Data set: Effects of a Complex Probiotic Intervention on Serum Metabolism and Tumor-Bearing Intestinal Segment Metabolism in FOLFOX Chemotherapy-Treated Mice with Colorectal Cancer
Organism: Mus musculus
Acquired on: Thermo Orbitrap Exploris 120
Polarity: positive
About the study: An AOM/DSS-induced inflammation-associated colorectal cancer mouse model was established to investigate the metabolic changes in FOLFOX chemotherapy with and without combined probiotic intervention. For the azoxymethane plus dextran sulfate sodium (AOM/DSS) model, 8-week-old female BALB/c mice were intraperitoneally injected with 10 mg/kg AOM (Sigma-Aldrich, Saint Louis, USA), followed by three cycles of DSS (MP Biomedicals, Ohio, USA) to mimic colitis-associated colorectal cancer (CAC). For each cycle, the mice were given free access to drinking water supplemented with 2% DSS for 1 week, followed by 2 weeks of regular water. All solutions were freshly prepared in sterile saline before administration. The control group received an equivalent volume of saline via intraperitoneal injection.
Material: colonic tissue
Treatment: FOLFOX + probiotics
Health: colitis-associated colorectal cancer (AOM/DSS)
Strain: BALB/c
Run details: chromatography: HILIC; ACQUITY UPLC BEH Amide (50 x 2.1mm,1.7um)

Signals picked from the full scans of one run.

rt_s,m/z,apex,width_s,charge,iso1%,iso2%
169,501.065,1.0e7,3,1,13,18
169,626.080,6.4e6,3,1,17,24
169,387.036,3.9e6,3,2,31,-
169,376.051,3.8e6,3,1,7,11
169,120.048,3.3e6,10,1,5,4
169,751.095,2.5e6,3,1,24,31
169,388.034,2.0e6,3,2,25,-
169,773.076,1.8e6,3,1,27,33
169,395.024,1.8e6,3,-,-,-
169,523.047,1.7e6,4,1,9,-
169,143.048,1.5e6,4,-,-,-
169,648.056,1.3e6,3,1,35,34
169,260.160,1.2e6,3,-,-,-
169,102.037,1.2e6,9,-,-,-
169,876.109,1.2e6,3,-,-,-
170,188.175,4.3e6,76,-,-,-
170,398.020,1.9e6,5,1,26,26
170,127.123,1.5e6,14,-,-,-
170,398.033,1.5e6,6,1,7,-
170,204.995,2.0e6,9,1,5,6
170,189.018,1.8e6,9,1,12,15
171,138.055,3.8e6,3,1,7,-
171,83.060,2.1e6,18,-,-,-
172,104.071,2.7e6,3,-,-,-
173,118.086,2.5e7,4,1,6,1
173,72.081,6.8e6,4,1,4,-
174,269.161,1.3e6,6,1,13,-
174,137.071,4.0e6,5,1,8,-
175,229.154,5.1e6,3,1,10,-
176,120.102,3.9e7,7,1,0,-
176,102.091,3.9e6,12,1,5,-
176,121.105,2.1e6,12,1,7,-
177,241.154,7.3e6,3,1,12,-
178,204.122,1.0e9,3,1,10,1
178,205.121,4.9e6,3,-,-,-
178,70.065,3.0e6,3,1,7,-
178,85.030,1.2e6,3,-,-,-
178,198.061,1.2e6,3,-,-,-
178,116.070,6.9e7,3,1,0,-
178,262.165,5.8e6,3,1,13,-
178,117.074,3.7e6,3,1,6,-
178,214.039,1.3e6,3,-,-,-
181,120.102,2.7e7,9,-,-,-
181,158.092,3.0e6,3,-,-,-
181,278.951,2.8e6,6,1,15,26
182,176.875,6.3e7,4,1,1,21
182,136.940,4.3e7,3,1,2,15
182,94.929,2.7e7,5,-,-,-
182,234.917,1.6e7,3,1,5,22
182,332.894,5.0e6,3,-,-,-
182,96.928,4.1e6,4,-,-,-
182,294.929,1.7e6,5,1,7,13
182,290.883,1.7e6,3,-,-,-
182,376.928,1.5e6,5,1,23,34
182,334.892,1.5e6,3,-,-,-
182,330.818,1.3e6,4,-,-,-
182,218.943,1.2e6,3,-,-,-
183,314.787,6.1e6,5,1,3,37
183,232.841,2.3e6,6,-,-,-
183,370.753,1.8e6,5,-,-,-
183,414.743,1.2e6,5,-,-,-
183,84.911,1.7e6,5,-,-,-
187,248.149,5.5e7,3,1,12,1
187,260.171,1.3e6,5,1,8,-
187,130.097,6.5e6,20,1,6,-
187,85.132,4.8e6,3,-,-,-
188,84.126,4.0e6,2,1,9,6
188,218.138,2.5e6,3,1,11,-
189,148.042,1.6e7,4,1,5,5
189,76.076,2.8e6,4,1,3,-
189,169.257,5.6e6,3,1,6,-
189,190.107,3.1e6,3,1,8,-
189,205.100,2.3e6,4,1,9,-
189,168.250,1.4e6,3,-,-,-
190,85.132,5.8e7,4,1,4,-
191,166.086,2.1e6,4,1,9,-
191,217.118,2.1e6,4,1,10,-
192,160.901,3.0e6,19,-,-,-
192,104.107,4.0e6,7,-,-,-
194,176.128,1.3e7,3,1,9,1
195,187.107,1.7e7,3,1,9,-
195,126.102,5.6e6,7,1,6,-
195,83.060,2.2e6,19,-,-,-
195,147.076,1.3e6,4,-,-,-
198,90.055,1.3e7,4,1,3,-
198,158.165,1.1e7,21,1,8,-
198,417.245,5.9e6,3,1,19,-
198,174.087,3.0e6,7,-,-,-
198,72.081,2.2e6,4,1,5,-
198,175.119,1.9e6,5,1,6,-
198,89.107,1.7e6,16,-,-,-
198,218.113,1.3e6,3,-,-,-
198,173.103,1.2e6,6,1,5,-
198,116.082,2.4e6,7,-,-,-
198,144.927,1.8e6,4,-,-,-
200,132.076,6.7e8,2,1,4,-
200,265.111,3.9e6,7,1,11,5
200,263.146,1.1e7,3,1,8,-
200,154.059,9.8e6,3,1,4,-
200,176.040,7.1e6,3,1,5,-
200,133.074,7.0e6,4,1,4,-
200,216.033,3.8e6,3,-,-,-
200,282.005,3.4e6,3,-,-,-
200,321.997,3.3e6,4,1,5,-
200,136.048,2.0e6,3,-,-,-
200,285.128,1.8e6,2,-,-,-
200,387.969,1.5e6,4,-,-,-
200,329.092,1.4e6,3,-,-,-
200,416.197,1.2e6,2,-,-,-
201,104.992,1.4e7,4,1,3,-
201,128.953,8.7e6,9,1,2,-
201,186.995,4.4e6,4,-,-,-
201,268.998,2.0e6,3,-,-,-
201,226.988,1.2e6,7,-,-,-
202,274.910,6.9e6,9,1,3,-
202,234.918,6.9e6,9,1,3,1
202,340.882,3.0e6,9,1,5,-
202,316.921,2.8e6,9,-,-,-
202,168.946,2.6e6,12,-,-,-
202,250.949,2.0e6,10,-,-,-
202,422.885,1.3e6,8,-,-,-
202,356.913,1.3e6,9,-,-,-
202,104.107,2.4e6,7,-,-,-
202,83.060,1.6e6,7,-,-,-
203,176.128,4.7e6,3,-,-,-
203,118.061,2.2e6,7,-,-,-
203,380.874,1.2e6,9,-,-,-
204,162.112,1.3e9,3,1,8,1
204,184.094,2.0e6,3,-,-,-
204,163.109,3.8e6,3,-,-,-
204,102.091,1.3e6,5,-,-,-
206,192.123,5.8e6,11,1,9,-
206,319.895,1.4e6,10,-,-,-
207,146.092,5.6e6,5,1,5,-
208,129.066,1.3e6,4,-,-,-
209,117.066,1.4e7,5,1,5,-
209,121.079,1.9e6,5,-,-,-
210,122.076,3.6e6,5,-,-,-
210,244.129,1.4e6,3,1,10,-
211,133.080,1.7e6,4,-,-,-
211,144.927,1.1e6,18,-,-,-
212,148.042,4.6e7,3,1,5,5
212,241.094,3.2e6,3,-,-,-
213,229.154,3.2e6,4,1,12,-
213,130.050,2.0e6,2,-,-,-
213,217.129,1.8e6,4,1,9,-
213,174.087,1.2e6,15,1,6,-
215,104.070,2.8e7,5,1,6,-
215,87.044,6.4e6,5,1,5,-
215,120.102,6.0e6,17,-,-,-
215,86.060,4.9e6,5,1,5,-
215,93.082,1.5e6,3,-,-,-
215,92.098,1.2e6,3,-,-,-
216,241.154,3.4e6,4,1,12,-
217,191.040,1.9e6,8,1,5,-
217,146.117,7.0e7,3,1,8,-
217,147.076,2.3e7,8,1,5,1
217,112.087,1.2e7,6,1,5,-
217,130.050,6.1e6,8,1,6,-
217,83.060,2.6e6,34,-,-,-
217,277.150,1.6e6,4,1,10,5
218,72.081,2.1e6,13,-,-,-
219,176.128,1.5e6,4,-,-,-
220,89.107,1.6e6,15,1,6,-
220,118.086,2.9e7,2,1,6,-
220,132.102,3.0e6,3,1,6,-
221,101.060,5.8e6,3,1,5,-
221,100.076,2.6e6,3,1,5,-
222,258.109,6.2e8,3,1,9,1
222,160.133,1.9e8,3,1,9,-
222,280.092,9.5e7,3,1,9,1
222,537.194,3.4e7,2,1,18,-
222,296.066,2.6e7,3,1,8,7
222,362.083,1.1e7,3,1,13,-
222,104.107,7.4e6,6,1,4,-
222,515.213,5.9e6,2,-,-,-
222,336.087,3.8e6,3,1,9,-
222,361.087,2.9e6,3,-,-,-
222,184.073,2.8e6,3,-,-,-
222,221.018,2.5e6,3,-,-,-
222,284.106,2.0e6,3,-,-,-
222,365.069,1.9e6,3,-,-,-
222,225.207,1.5e6,30,1,13,-
222,404.130,1.5e6,3,-,-,-
222,622.172,1.5e6,2,-,-,-
222,362.095,1.4e6,3,-,-,-
222,386.120,1.4e6,3,-,-,-
222,262.103,1.3e6,3,-,-,-
222,226.084,1.0e8,3,1,8,1
222,248.066,1.2e7,3,1,7,-
222,505.169,4.4e6,3,1,18,-
222,523.179,3.4e6,3,-,-,-
222,274.187,2.2e6,5,1,13,-
222,266.076,1.4e6,3,-,-,-
223,264.040,4.0e6,3,1,8,6
223,248.113,2.1e6,3,-,-,-
225,304.161,1.9e6,3,1,11,-
225,89.107,1.8e6,17,-,-,-
225,216.063,1.4e6,4,-,-,-
225,260.027,1.2e6,4,-,-,-
226,72.081,2.3e6,19,-,-,-
226,290.182,2.3e6,5,1,11,-
226,238.045,1.6e6,4,1,7,-
226,214.006,1.1e6,6,1,5,-
226,148.060,2.9e7,4,1,6,1
226,154.074,1.2e7,4,-,-,-
226,175.119,5.9e6,20,1,6,-
226,192.024,2.6e6,4,1,6,-
226,84.044,1.7e6,5,1,5,-
228,262.128,9.0e6,3,1,12,-
228,317.193,2.4e6,4,1,13,-
229,355.011,3.2e6,3,1,12,55
229,405.209,1.5e6,3,1,17,-
229,376.993,1.4e6,3,-,-,-
229,359.007,1.2e6,3,-,-,-
232,242.078,1.1e7,3,1,8,-
232,264.061,1.6e6,3,-,-,-
235,245.113,2.0e6,4,-,-,-
235,260.171,7.4e6,6,1,10,-
235,261.144,3.3e6,4,1,11,-
237,213.123,2.5e6,5,1,10,-
238,246.156,8.2e6,3,1,9,-
238,156.077,3.3e6,12,-,-,-
238,249.119,1.3e6,4,-,-,-
241,248.021,2.4e6,3,-,-,-
241,363.015,1.5e6,3,-,-,-
241,593.003,1.4e6,3,-,-,-
241,707.997,1.3e6,3,-,-,-
244,258.110,5.8e6,4,1,9,2
244,132.077,4.9e6,32,-,-,-
244,310.176,3.0e6,4,1,16,2
244,293.098,2.1e6,4,1,11,-
244,142.938,1.8e6,5,-,-,-
244,262.888,1.3e6,4,-,-,-
244,235.092,1.3e6,4,1,8,-
244,147.076,6.8e6,7,1,5,-
244,130.050,2.1e6,7,1,5,-
244,148.060,2.0e6,7,1,5,-
245,348.070,2.6e6,6,1,10,-
247,246.156,1.2e6,10,1,9,22
249,218.150,2.0e6,6,1,9,-
251,232.140,3.5e6,9,1,8,17
251,303.178,2.4e6,4,1,11,-
251,247.094,1.9e6,6,1,11,-
251,322.070,1.7e6,4,1,11,-
252,158.165,6.5e6,31,-,-,-
252,114.066,2.6e6,50,-,-,-
252,165.051,1.2e6,70,-,-,-
253,349.054,1.7e6,7,1,11,-
255,304.162,3.1e6,7,1,12,-
256,72.081,1.3e6,31,-,-,-
257,277.103,1.5e6,4,1,10,-
260,431.236,1.3e6,5,1,18,-
269,233.150,2.3e6,4,1,11,-
272,156.077,7.2e6,34,-,-,-
272,142.026,3.3e6,7,1,2,-
273,122.081,1.2e6,82,1,4,-
275,272.089,5.0e6,10,1,9,2
275,613.160,3.6e6,7,1,25,12
276,308.091,2.0e6,29,1,11,5
277,258.110,3.1e6,14,-,-,-
278,184.073,1.6e8,7,1,5,1
278,206.055,2.4e6,7,1,5,-
279,262.051,1.8e7,7,1,5,3
279,340.028,1.4e6,8,1,12,-
280,203.150,1.0e7,17,1,8,-
285,242.642,2.9e6,4,2,23,-
286,116.070,1.6e6,49,-,-,-
287,83.060,2.5e6,52,-,-,-
291,147.113,1.5e6,2,-,-,-
292,175.119,4.2e7,19,1,7,-
292,132.077,2.2e6,9,-,-,-
292,116.070,1.7e6,24,1,6,-
293,147.113,3.0e6,12,1,6,-
295,189.160,1.6e6,10,1,9,-
301,246.181,4.3e6,4,1,11,-
303,357.250,1.6e6,5,1,18,-
307,188.176,3.3e6,31,1,10,-
309,114.066,2.6e6,45,-,-,-
311,158.165,4.1e6,43,-,-,-
311,83.060,3.6e6,34,-,-,-
313,83.060,3.7e6,4,-,-,-
313,97.076,1.3e6,44,1,5,-
337,74.096,1.7e6,16,-,-,-
344,74.096,2.6e6,7,-,-,-
349,107.967,1.2e6,35,-,-,-
350,74.096,4.5e6,8,-,-,-
